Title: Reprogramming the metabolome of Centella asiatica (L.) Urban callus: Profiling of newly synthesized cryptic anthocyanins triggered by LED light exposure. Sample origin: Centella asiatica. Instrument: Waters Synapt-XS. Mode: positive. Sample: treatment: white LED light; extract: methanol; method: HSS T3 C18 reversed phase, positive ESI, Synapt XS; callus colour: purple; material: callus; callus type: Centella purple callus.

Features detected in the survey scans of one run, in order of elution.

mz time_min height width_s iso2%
425.992 0.69 4.7e2 2 -
328.017 0.69 4.3e2 2 -
309.998 0.69 4.2e2 3 -
246.018 0.69 3.0e2 2 -
356.006 0.69 3.0e2 3 -
311.000 0.69 2.0e2 2 -
424.994 0.69 3.5e2 2 -
441.969 0.69 3.5e2 2 -
395.011 0.69 2.8e2 2 -
197.056 0.69 2.6e2 3 -
156.027 0.69 2.5e2 3 -
171.060 0.69 2.4e2 3 -
200.989 0.69 2.1e2 2 -
329.015 0.69 2.0e2 3 -
439.972 0.70 5.1e2 2 -
144.010 0.70 3.5e2 2 -
297.996 0.70 2.5e2 2 -
402.970 0.70 2.5e2 1 -
171.021 0.70 2.2e2 2 -
397.004 0.70 1.8e2 2 -
369.951 0.70 4.5e2 2 -
272.977 0.70 3.7e2 2 -
440.970 0.70 3.0e2 2 -
250.958 0.70 2.0e2 1 -
320.959 0.70 1.9e2 2 -
306.986 0.71 3.6e2 3 -
410.988 0.71 2.2e2 2 -
308.985 0.71 2.2e2 1 -
192.996 0.71 4.3e2 3 -
149.966 0.71 2.0e2 1 -
190.997 0.72 5.8e2 2 -
168.128 0.72 4.1e2 2 -
140.974 0.72 3.9e2 2 -
304.177 0.72 1.8e2 2 -
194.994 0.73 2.6e2 2 -
266.181 0.73 3.3e2 2 -
215.105 0.73 5.5e2 1 -
266.187 0.73 1.9e2 3 -
166.085 0.74 2.1e2 3 -
320.894 0.74 5.2e2 2 -
375.245 0.74 2.7e2 4 -
420.995 0.74 1.9e2 2 -
304.139 0.74 1.9e2 2 -
317.077 0.74 3.9e2 3 -
207.070 0.75 5.2e2 2 -
390.980 0.75 4.9e2 2 -
375.009 0.75 3.6e2 2 -
542.946 0.75 3.0e2 2 -
102.063 0.75 2.5e2 4 -
488.837 0.75 1.8e2 1 -
390.984 0.75 4.8e2 3 -
307.015 0.75 4.7e2 2 -
225.042 0.75 2.6e2 2 -
165.091 0.75 2.6e2 4 -
642.887 0.75 2.0e2 2 -
458.969 0.75 2.0e2 1 -
594.798 0.76 5.0e2 3 -
596.791 0.76 2.9e2 3 -
680.765 0.76 2.9e2 1 -
494.861 0.76 2.5e2 3 -
578.821 0.76 2.3e2 3 -
410.885 0.76 2.0e2 2 -
558.926 0.76 1.8e2 2 -
612.777 0.76 5.4e2 3 -
678.768 0.76 4.2e2 3 -
494.851 0.76 2.9e2 3 -
642.905 0.76 2.6e2 1 -
428.861 0.76 2.5e2 2 -
780.722 0.76 2.5e2 3 -
626.916 0.76 2.4e2 2 -
392.981 0.76 2.1e2 2 -
662.786 0.76 2.0e2 3 -
558.918 0.76 1.9e2 2 -
778.713 0.76 3.4e2 3 -
628.761 0.76 2.6e2 2 -
462.810 0.76 2.0e2 3 -
846.708 0.76 2.0e2 2 70
678.750 0.77 3.4e2 1 -
216.033 0.77 2.6e2 3 -
570.949 0.77 2.1e2 2 -
260.919 0.77 2.0e2 2 -
532.762 0.77 4.6e2 2 -
298.830 0.77 3.6e2 1 -
700.705 0.77 3.5e2 1 -
632.698 0.77 3.4e2 2 -
616.744 0.77 2.7e2 1 -
710.708 0.77 2.7e2 2 -
466.764 0.77 2.6e2 1 -
862.680 0.77 2.3e2 3 -
293.873 0.77 1.8e2 3 -
364.821 0.77 5.5e2 1 -
448.791 0.77 5.4e2 1 -
196.887 0.77 4.7e2 1 -
464.770 0.77 4.6e2 2 -
548.737 0.77 4.4e2 2 -
628.737 0.77 4.0e2 3 -
280.853 0.77 3.8e2 1 -
596.804 0.77 3.0e2 3 -
632.718 0.77 2.8e2 1 -
192.928 0.77 2.2e2 3 -
702.687 0.77 2.2e2 1 -
680.759 0.77 2.0e2 1 -
550.745 0.77 2.0e2 1 -
344.894 0.77 1.8e2 1 -
630.730 0.77 1.8e2 2 -
145.158 0.78 4.8e2 3 -
364.827 0.78 4.4e2 3 -
315.975 0.78 2.8e2 3 -
548.724 0.78 2.3e2 2 -
194.050 0.78 5.7e2 4 -
294.869 0.78 5.0e2 3 -
612.758 0.78 3.9e2 2 -
696.740 0.78 3.8e2 3 -
628.749 0.78 3.6e2 2 -
399.954 0.78 2.5e2 2 -
275.897 0.78 2.5e2 1 -
527.808 0.78 2.2e2 3 -
864.684 0.78 1.9e2 3 -
694.745 0.79 5.4e2 3 -
512.830 0.79 4.6e2 3 -
710.720 0.79 4.2e2 2 -
570.959 0.79 4.2e2 2 -
546.780 0.79 3.6e2 3 -
654.923 0.79 3.6e2 2 -
486.976 0.79 3.2e2 2 -
712.720 0.79 2.5e2 2 -
572.949 0.79 2.4e2 1 -
862.694 0.79 2.2e2 3 -
638.941 0.79 2.2e2 2 -
670.898 0.79 5.3e2 1 -
486.983 0.79 5.2e2 2 -
586.928 0.79 5.0e2 1 -
337.018 0.79 3.6e2 2 -
405.012 0.79 3.0e2 1 -
588.926 0.79 2.8e2 1 -
656.913 0.79 2.4e2 1 -
554.987 0.79 1.8e2 3 -
420.990 0.79 4.3e2 2 -
196.065 0.79 3.0e2 1 -
336.021 0.79 2.1e2 1 -
375.253 0.79 1.8e2 2 -
504.966 0.79 1.8e2 2 -
279.117 0.80 3.5e2 1 -
387.222 0.80 3.4e2 1 -
292.223 0.80 5.2e2 1 -
349.258 0.80 3.5e2 1 -
158.106 0.81 5.8e2 2 -
373.063 0.81 4.5e2 3 -
311.076 0.81 4.2e2 1 -
294.880 0.81 3.8e2 1 -
399.180 0.81 3.6e2 1 -
262.162 0.81 2.3e2 2 -
411.028 0.81 1.8e2 2 -
446.801 0.81 3.3e2 1 -
312.848 0.82 2.0e2 2 -
544.792 0.82 2.8e2 2 -
418.978 0.82 2.3e2 2 -
440.961 0.82 2.0e2 2 -
245.203 0.82 5.3e2 1 -
207.033 0.82 4.9e2 2 -
104.116 0.82 3.1e2 1 -
305.013 0.82 2.9e2 2 -
407.144 0.83 3.0e2 2 -
216.081 0.83 2.6e2 2 -
173.109 0.84 2.9e2 2 -
309.047 0.84 2.3e2 2 -
216.155 0.84 2.5e2 3 -
395.095 0.84 2.3e2 3 -
177.120 0.85 2.2e2 1 -
247.080 0.85 4.8e2 2 -
335.102 0.85 1.9e2 2 -
373.216 0.86 5.5e2 1 -
309.157 0.86 5.3e2 2 -
301.173 0.86 2.4e2 2 -
215.037 0.87 3.3e2 1 -
189.175 0.87 3.2e2 4 -
186.140 0.87 2.5e2 1 -
225.144 0.87 2.0e2 1 -
399.183 0.87 1.9e2 3 -
490.221 0.87 3.2e2 2 -
249.062 0.87 4.6e2 2 -
357.285 0.87 4.5e2 2 -
235.042 0.87 4.3e2 1 -
309.081 0.87 2.8e2 1 -
179.143 0.87 2.1e2 1 -
244.159 0.88 4.9e2 2 -
230.166 0.88 4.6e2 1 -
242.134 0.88 2.5e2 1 -
379.097 0.88 2.2e2 2 -
444.219 0.88 2.0e2 1 -
257.181 0.88 2.0e2 1 -
363.100 0.88 5.5e2 2 -
199.078 0.88 5.2e2 2 -
464.185 0.88 5.1e2 2 -
423.129 0.88 3.8e2 3 -
127.050 0.88 3.3e2 1 -
181.064 0.88 3.2e2 1 -
211.080 0.88 2.3e2 2 -
448.208 0.88 2.3e2 2 -
263.145 0.88 2.3e2 1 -
